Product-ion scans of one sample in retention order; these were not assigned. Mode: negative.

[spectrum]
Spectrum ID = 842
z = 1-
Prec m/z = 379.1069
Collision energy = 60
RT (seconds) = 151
peak_mz;RA
61.9869;325
76.9688;111
79.9560;1000
80.9638;110
94.9788;52
250.9008;64

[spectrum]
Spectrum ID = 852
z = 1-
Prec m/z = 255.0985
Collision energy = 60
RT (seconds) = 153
peak_mz;RA
80.9637;267
89.1109;153
96.9589;168
98.0232;1000
130.9597;140
248.1538;133

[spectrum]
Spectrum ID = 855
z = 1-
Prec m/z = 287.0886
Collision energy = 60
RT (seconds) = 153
peak_mz;RA
71.0014;178
79.9556;227
80.9637;1000
120.1456;156
133.0249;167
148.0621;172
153.0175;154

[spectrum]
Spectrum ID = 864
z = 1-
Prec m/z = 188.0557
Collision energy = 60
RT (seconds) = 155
peak_mz;RA
58.0284;96
61.9869;1000
72.0440;58
79.9557;82
87.9239;94
88.0391;65
99.9240;59
103.9185;145
141.8668;197
159.8780;76

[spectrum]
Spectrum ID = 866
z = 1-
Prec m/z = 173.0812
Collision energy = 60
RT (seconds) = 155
peak_mz;RA
54.2391;345
57.0331;1000
59.0122;451
86.4862;416
88.6633;397
92.3428;758
102.4219;365
103.6166;383
151.3749;481
162.9824;418

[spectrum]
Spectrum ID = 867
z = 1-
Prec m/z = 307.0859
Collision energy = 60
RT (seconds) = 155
peak_mz;RA
61.9866;53
79.9559;557
80.9637;1000
87.9238;35
121.9565;43
161.9467;41

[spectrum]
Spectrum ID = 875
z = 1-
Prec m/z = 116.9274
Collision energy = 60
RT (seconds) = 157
peak_mz;RA
99.9244;1000
100.9245;90
116.9272;178

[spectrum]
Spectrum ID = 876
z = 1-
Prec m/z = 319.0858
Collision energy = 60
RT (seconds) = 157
peak_mz;RA
61.9868;83
79.9560;420
80.9637;1000
156.0212;49
173.1516;45
185.9469;46
215.9597;44

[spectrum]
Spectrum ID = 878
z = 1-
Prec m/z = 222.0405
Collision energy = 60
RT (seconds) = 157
peak_mz;RA
65.0018;86
79.9558;111
91.0175;1000
104.0494;201
107.0365;183
108.0443;335
131.0365;297
132.0445;387
159.0318;80
160.0394;632

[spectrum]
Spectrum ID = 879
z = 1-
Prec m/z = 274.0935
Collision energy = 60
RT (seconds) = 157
peak_mz;RA
57.0333;87
58.0283;355
59.0122;110
68.0296;68
79.9560;628
80.9638;1000
82.1163;73
89.0230;425
94.0276;81
100.0390;116

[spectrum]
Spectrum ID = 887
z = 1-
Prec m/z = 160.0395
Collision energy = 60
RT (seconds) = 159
peak_mz;RA
61.9869;1000
94.0976;158
131.0372;234
143.8888;209
155.8123;176

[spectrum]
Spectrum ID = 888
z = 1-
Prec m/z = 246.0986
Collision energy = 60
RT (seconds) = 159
peak_mz;RA
79.9559;1000
80.9635;287
87.9241;128
98.0233;145
122.9307;127
186.0410;206
200.0579;215

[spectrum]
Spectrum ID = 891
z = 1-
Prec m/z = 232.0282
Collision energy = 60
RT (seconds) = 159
peak_mz;RA
66.0334;461
79.9559;1000
80.9638;631
82.0283;380
85.0279;161
94.0285;748
99.9243;150
106.9797;118
124.0390;311
130.0867;97

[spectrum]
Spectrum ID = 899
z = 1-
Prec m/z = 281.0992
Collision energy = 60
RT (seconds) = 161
peak_mz;RA
61.9869;1000
64.9196;54
79.9560;68
80.9637;315
81.0441;82

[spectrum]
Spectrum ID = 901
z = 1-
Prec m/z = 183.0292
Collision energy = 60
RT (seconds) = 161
peak_mz;RA
55.0174;467
83.0486;1000
94.9842;253
108.0441;593
152.8615;254

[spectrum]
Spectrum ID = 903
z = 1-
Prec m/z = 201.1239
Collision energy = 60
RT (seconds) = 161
peak_mz;RA
54.7013;153
61.2940;151
69.3016;181
73.5401;180
79.9559;1000
83.0023;164
92.3415;270
136.7794;200
147.8999;203
191.5314;184

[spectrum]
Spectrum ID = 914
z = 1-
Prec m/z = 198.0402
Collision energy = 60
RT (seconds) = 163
peak_mz;RA
61.9869;99
70.0285;34
81.0206;145
82.0284;1000

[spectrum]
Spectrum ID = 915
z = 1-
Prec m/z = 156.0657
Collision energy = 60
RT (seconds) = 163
peak_mz;RA
61.9865;866
71.4284;796
78.1229;954
78.1570;875
92.3415;944
95.2252;926
95.6385;992
97.6268;1000
122.7986;926

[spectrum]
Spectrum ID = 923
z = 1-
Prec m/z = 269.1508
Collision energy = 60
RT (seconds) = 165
peak_mz;RA
58.0283;252
59.0123;146
69.0863;161
79.9558;1000
80.9640;178
81.9515;198
96.9587;295
109.0955;185
239.1777;162

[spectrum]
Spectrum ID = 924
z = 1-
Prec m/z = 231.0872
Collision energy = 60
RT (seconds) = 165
peak_mz;RA
59.0123;160
79.9559;1000
80.9635;711
85.0281;488
98.0954;127
99.9242;578
103.9192;143

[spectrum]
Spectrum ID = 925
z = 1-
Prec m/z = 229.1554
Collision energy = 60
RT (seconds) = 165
peak_mz;RA
66.0334;231
79.9559;1000
80.9637;336
86.1116;218
122.0308;259
211.1706;237
224.0789;239
224.1180;239

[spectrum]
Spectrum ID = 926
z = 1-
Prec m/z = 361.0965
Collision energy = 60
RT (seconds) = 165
peak_mz;RA
61.9868;105
79.9559;392
80.9636;1000
89.9933;40
178.9469;50
232.7528;46

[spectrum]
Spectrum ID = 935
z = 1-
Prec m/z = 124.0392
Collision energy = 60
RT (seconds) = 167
peak_mz;RA
56.8032;502
73.6349;540
80.8520;446
87.2690;490
87.9240;738
90.7814;495
92.3412;1000
109.2035;583

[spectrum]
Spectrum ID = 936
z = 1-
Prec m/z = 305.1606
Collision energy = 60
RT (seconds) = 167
peak_mz;RA
59.0123;88
61.9866;68
79.9559;865
80.9638;1000
82.9594;51
132.0439;214
147.0314;61
159.0318;193
160.0397;523
162.0552;54

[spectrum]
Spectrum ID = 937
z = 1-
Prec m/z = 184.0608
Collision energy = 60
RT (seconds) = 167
peak_mz;RA
59.0123;1000
72.0917;110
84.0438;505
85.0695;99
94.0282;432
97.0155;536
112.0390;498
124.0391;504
175.1939;100

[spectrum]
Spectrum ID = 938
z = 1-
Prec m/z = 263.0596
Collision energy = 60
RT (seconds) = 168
peak_mz;RA
70.6611;59
79.9559;406
80.9637;1000
88.7174;57
91.9062;62
92.3441;75
114.7235;52
115.6718;54
161.2862;56
172.2612;65

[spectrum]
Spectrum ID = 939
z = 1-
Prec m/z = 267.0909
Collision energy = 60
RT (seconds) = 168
peak_mz;RA
79.9559;1000
80.9637;226

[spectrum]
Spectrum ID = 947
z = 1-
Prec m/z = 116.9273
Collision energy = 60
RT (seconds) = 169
peak_mz;RA
99.9244;1000
100.9245;82
116.9272;159

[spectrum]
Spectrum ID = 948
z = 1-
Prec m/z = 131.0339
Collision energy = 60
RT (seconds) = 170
peak_mz;RA
50.4532;199
56.7364;180
58.8853;166
75.8334;196
87.0436;1000
92.3430;317
93.5673;187
117.8422;205

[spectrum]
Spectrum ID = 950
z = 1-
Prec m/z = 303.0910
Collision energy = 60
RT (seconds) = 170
peak_mz;RA
57.0330;30
59.0124;31
79.9558;365
80.9637;1000

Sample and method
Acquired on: Thermo Q Exactive Orbitrap
Run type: pooled QC
Sample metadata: material: Feces; chromatography: Reversed phase; ACQUITY UPLC HSS T3 (100 x 2.1mm, 1.8um); duration: 2 weeks
Title: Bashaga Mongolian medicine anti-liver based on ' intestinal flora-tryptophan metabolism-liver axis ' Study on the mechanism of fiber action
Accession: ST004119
